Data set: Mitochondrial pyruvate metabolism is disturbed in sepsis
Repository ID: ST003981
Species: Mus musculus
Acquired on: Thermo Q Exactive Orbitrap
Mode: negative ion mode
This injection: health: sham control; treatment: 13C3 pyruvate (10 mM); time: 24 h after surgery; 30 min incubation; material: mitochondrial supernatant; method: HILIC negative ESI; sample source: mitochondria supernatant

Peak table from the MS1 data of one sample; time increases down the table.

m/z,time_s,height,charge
230.139,1354,1.5e6,1
314.269,1354,8.3e5,-
299.160,1354,3.5e5,-
255.171,1354,4.7e5,-
269.186,1354,3.6e5,-
271.246,1355,1.1e6,-
311.196,1355,3.2e5,-
246.134,1355,6.8e5,-
209.165,1356,8.5e6,-
210.169,1358,1.1e6,-
201.077,1358,9.9e5,-
127.113,1358,3.2e5,-
330.227,1358,3.1e5,-
270.243,1359,6.3e6,-
209.129,1359,6.9e5,-
238.071,1359,3.2e5,-
352.156,1361,1.3e6,-
271.056,1361,6.2e5,-
185.129,1363,1.4e6,-
270.080,1363,4.3e5,-
260.149,1365,7.8e6,1
356.206,1365,9.3e5,-
116.928,1365,1.1e7,-
212.137,1366,9.2e5,-
224.165,1366,6.9e5,-
86.061,1366,4.5e5,-
169.050,1366,4.0e5,-
149.061,1366,3.6e5,-
278.115,1366,1.7e6,1
264.123,1366,1.4e6,1
357.237,1368,3.9e5,-
302.159,1370,1.1e6,-
358.058,1370,6.3e5,-
178.087,1370,1.1e6,-
501.281,1370,5.1e5,-
299.196,1370,3.5e5,-
230.175,1371,1.6e6,1
343.258,1371,8.0e5,-
283.238,1372,3.1e5,-
284.185,1372,3.2e6,1
127.076,1373,5.1e6,1
183.102,1373,3.3e6,1
113.061,1373,2.9e6,-
85.029,1373,2.3e6,-
115.076,1373,2.1e6,-
129.092,1373,1.7e6,-
254.103,1373,1.3e6,-
139.113,1373,6.6e5,-
116.928,1373,1.1e7,-
330.154,1373,8.3e5,-
169.050,1374,3.4e5,-
229.107,1375,3.1e5,-
212.136,1377,7.4e5,-
73.029,1377,4.6e6,-
169.050,1377,3.7e5,-
212.123,1377,3.3e5,-
327.263,1378,2.2e6,1
156.139,1378,2.1e6,-
487.265,1378,3.5e5,-
294.131,1378,1.1e6,-
471.270,1378,8.7e5,1
125.097,1378,8.5e5,-
312.144,1378,4.6e5,-
271.137,1379,7.3e5,-
438.197,1379,4.4e5,-
527.333,1379,3.7e5,-
169.087,1380,2.9e6,1
455.275,1380,1.5e6,1
288.144,1380,3.6e5,-
73.029,1380,6.2e6,-
425.264,1380,1.8e6,1
422.202,1380,1.5e6,1
441.296,1380,1.2e6,-
328.048,1380,9.2e5,-
441.260,1380,6.7e5,-
237.124,1380,6.1e5,-
100.926,1380,3.2e5,-
285.181,1381,1.7e6,1
499.302,1381,3.7e5,-
228.118,1381,3.6e5,-
188.093,1381,2.2e6,-
116.928,1382,1.0e7,-
128.108,1382,9.3e6,-
498.318,1382,5.3e5,1
457.291,1382,4.7e5,-
457.254,1382,3.4e5,-
442.299,1382,3.2e5,-
310.237,1382,3.7e5,-
171.122,1382,3.4e5,-
214.136,1383,5.1e5,-
212.125,1383,3.9e5,-
401.228,1383,3.9e5,-
228.119,1383,3.1e5,-
299.185,1384,4.1e5,-
293.222,1384,3.7e5,-
173.118,1384,3.4e5,-
469.291,1385,2.3e6,1
511.339,1385,8.3e5,-
467.276,1385,5.7e5,-
461.262,1385,5.4e5,-
226.135,1385,5.4e5,-
483.271,1385,3.5e5,-
226.138,1385,2.5e6,-
455.311,1385,1.9e6,1
226.135,1385,7.5e5,-
241.107,1385,6.8e5,-
239.147,1385,5.2e5,-
483.307,1385,3.7e5,-
310.125,1385,3.1e5,-
451.280,1385,3.1e5,-
439.280,1386,4.2e6,1
497.322,1386,4.6e5,-
226.180,1386,5.7e5,-
226.130,1386,3.6e5,-
238.144,1387,3.8e6,-
227.142,1387,1.9e6,-
512.334,1387,5.0e5,-
248.165,1387,4.3e5,-
471.307,1387,3.9e5,-
509.323,1387,3.8e5,-
482.294,1387,3.6e5,-
525.318,1387,3.4e5,-
386.253,1387,3.4e5,-
252.087,1388,3.2e5,-
226.150,1388,2.5e6,1
465.296,1388,3.9e5,-
453.296,1389,8.6e6,1
436.218,1389,3.3e6,1
475.278,1389,9.9e5,-
493.327,1389,4.8e5,-
415.243,1389,4.7e5,-
485.286,1389,3.7e5,-
450.234,1389,3.7e5,-
326.068,1389,3.3e5,-
526.358,1389,3.2e5,-
322.131,1389,1.5e6,-
481.291,1389,1.3e6,-
209.105,1389,1.2e6,-
212.136,1389,5.0e5,-
126.092,1389,4.3e5,-
401.264,1389,3.6e5,-
336.147,1389,3.5e5,-
513.318,1389,3.5e5,-
555.329,1389,3.5e5,-
100.934,1390,1.0e7,-
129.111,1390,1.9e6,-
220.134,1390,8.8e5,-
194.082,1390,5.1e5,-
119.025,1390,3.8e5,-
280.154,1390,3.6e5,-
308.146,1390,2.1e6,-
169.123,1391,6.0e5,-
165.056,1391,5.0e5,-
226.131,1392,3.7e5,-
271.246,1392,1.1e6,-
580.433,1392,6.6e5,1
450.296,1392,5.9e5,-
262.120,1392,5.5e5,-
309.150,1392,3.3e5,-
439.316,1392,3.2e5,-
260.149,1393,1.0e7,-
507.344,1393,2.1e6,-
525.354,1393,1.1e6,-
286.128,1393,8.6e5,-
271.165,1393,5.5e5,-
102.932,1393,3.2e5,-
388.196,1393,3.9e5,-
353.279,1394,8.1e6,-
223.145,1394,5.2e6,1
328.247,1394,1.1e6,-
509.287,1394,3.4e5,-
97.066,1395,3.6e5,-
508.347,1395,5.7e5,-
354.282,1397,1.7e6,-
244.118,1397,1.6e6,-
261.153,1397,1.4e6,-
225.100,1397,7.8e5,-
172.134,1397,5.7e5,-
270.243,1397,6.1e6,-
262.180,1397,9.7e5,-
316.138,1397,3.2e5,-
354.063,1398,1.0e6,-
539.333,1399,5.2e5,-
179.108,1399,3.5e5,-
164.084,1399,3.2e5,-
271.154,1399,9.9e5,-
325.175,1399,7.7e5,-
315.118,1399,7.6e5,-
254.132,1399,3.1e5,-
211.133,1400,7.6e6,-
201.113,1400,1.8e6,1
99.009,1400,9.2e5,-
282.133,1400,3.9e6,-
314.159,1400,1.3e6,-
226.150,1400,1.1e6,-
100.077,1400,4.9e5,-
226.153,1401,3.3e5,-
115.923,1401,3.1e5,-
224.092,1402,1.4e6,-
348.156,1402,3.4e5,-
